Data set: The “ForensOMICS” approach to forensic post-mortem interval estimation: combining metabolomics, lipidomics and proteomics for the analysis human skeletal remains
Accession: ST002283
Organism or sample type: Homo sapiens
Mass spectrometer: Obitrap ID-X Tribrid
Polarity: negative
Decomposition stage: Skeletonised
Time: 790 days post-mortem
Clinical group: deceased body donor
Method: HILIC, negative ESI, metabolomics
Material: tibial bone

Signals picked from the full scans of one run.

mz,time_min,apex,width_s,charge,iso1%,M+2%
798.424,11.66,2.7e4,45,-,-,-
703.443,11.66,2.3e4,118,-,-,-
827.583,11.67,1.1e5,89,-,-,-
825.622,11.67,2.6e4,94,-,-,-
903.599,11.69,5.7e4,24,-,-,-
850.636,11.69,2.6e4,20,-,-,-
1091.844,11.70,4.6e4,23,-,-,-
945.644,11.71,1.1e5,28,-,-,-
1029.809,11.71,7.1e4,5,1,56,-
482.870,11.71,2.6e4,13,-,-,-
778.809,11.71,2.3e4,5,-,-,-
915.871,11.74,4.4e4,5,1,62,-
395.264,11.74,2.8e4,36,-,-,-
484.328,11.75,3.9e4,114,-,-,-
927.597,11.75,2.8e4,11,-,-,-
729.580,11.76,7.5e4,5,1,65,-
992.638,11.77,4.3e4,6,-,-,-
1149.875,11.78,2.6e4,13,1,84,-
762.765,11.78,2.6e4,56,-,-,-
856.737,11.79,4.7e4,5,1,57,-
1050.799,11.79,4.2e4,10,-,-,-
846.708,11.79,2.9e4,4,-,-,-
905.602,11.79,2.7e4,18,-,-,-
377.243,11.81,3.1e4,40,-,-,-
406.305,11.82,2.5e4,41,-,-,-
656.808,11.83,2.5e4,79,-,-,-
710.821,11.84,3.4e4,21,-,-,-
765.626,11.87,2.5e4,5,-,-,-
645.852,11.89,2.7e4,11,-,-,-
724.870,11.93,2.8e4,85,-,-,-
721.409,11.93,2.7e4,14,-,-,-
940.628,11.93,2.7e4,49,-,-,-
999.686,11.93,2.6e4,33,-,-,-
724.796,11.93,2.5e4,29,-,-,-
696.787,11.95,3.2e4,59,-,-,-
1079.839,11.96,2.5e4,6,-,-,-
1109.853,11.96,2.8e4,8,-,-,-
394.261,11.98,1.1e5,138,-,-,-
662.823,11.98,3.1e4,24,-,-,-
660.822,11.98,2.4e4,19,-,-,-
895.578,11.99,4.1e4,77,-,-,-
849.628,11.99,3.3e4,24,-,-,-
844.798,12.00,2.9e4,67,-,-,-
760.765,12.00,2.7e4,50,-,-,-
566.901,12.01,2.3e4,13,-,-,-
1006.799,12.02,3.2e4,33,-,-,-
896.581,12.02,3.0e4,72,-,-,-
1069.876,12.02,2.6e4,9,1,73,-
905.691,12.02,2.3e4,21,-,-,-
782.828,12.03,2.5e4,7,-,-,-
390.872,12.05,3.1e4,5,-,-,-
780.742,12.09,3.1e4,7,1,68,-
1028.687,12.09,2.9e4,5,-,-,-
770.713,12.10,3.4e4,5,-,-,-
838.615,12.12,1.0e5,92,-,-,-
722.406,12.12,2.7e4,31,-,-,-
1033.682,12.13,2.6e4,29,-,-,-
490.819,12.14,2.3e4,28,-,-,-
642.834,12.15,4.6e4,49,-,-,-
981.759,12.15,2.6e4,10,-,-,-
1109.853,12.16,2.5e4,22,-,-,-
852.602,12.17,4.1e4,28,-,-,-
826.586,12.19,1.1e5,32,-,-,-
1099.979,12.19,2.9e4,6,1,109,-
1094.844,12.19,2.5e4,23,-,-,-
1105.874,12.19,2.3e4,6,-,-,-
792.607,12.20,2.4e4,35,-,-,-
830.535,12.20,2.3e4,31,-,-,-
411.268,12.21,6.3e4,57,-,-,-
847.667,12.21,6.3e4,62,-,-,-
1049.797,12.21,4.5e4,29,-,-,-
536.197,12.21,2.4e4,37,-,-,-
946.648,12.22,8.9e4,20,-,-,-
903.599,12.22,6.2e4,23,1,88,37
980.760,12.22,4.5e4,29,-,-,-
853.605,12.22,3.3e4,10,-,-,-
694.778,12.22,3.0e4,54,-,-,-
894.649,12.23,8.7e4,29,-,-,-
1091.843,12.23,5.0e4,22,-,-,-
441.279,12.23,4.5e4,88,1,32,-
896.652,12.23,3.7e4,26,-,-,-
829.583,12.23,3.4e4,10,-,-,-
917.674,12.23,3.1e4,10,-,-,-
1069.875,12.23,2.4e4,8,-,-,-
516.819,12.23,2.4e4,31,-,-,-
413.189,12.23,2.4e4,40,-,-,-
938.628,12.24,8.9e4,92,1,64,-
987.692,12.24,5.9e4,21,1,85,49
1027.686,12.24,3.6e4,25,1,61,-
1026.689,12.24,3.1e4,25,-,-,-
1007.821,12.24,3.0e4,5,1,61,-
1125.995,12.24,2.7e4,10,-,-,-
682.508,12.24,2.6e4,33,-,-,-
979.758,12.24,8.6e4,28,-,-,-
936.696,12.24,5.2e4,29,-,-,-
612.298,12.24,2.4e4,5,-,-,-
531.881,12.24,2.4e4,56,-,-,-
947.648,12.25,4.6e4,26,-,-,-
832.654,12.25,2.8e4,32,-,-,-
409.289,12.27,5.0e4,62,-,-,-
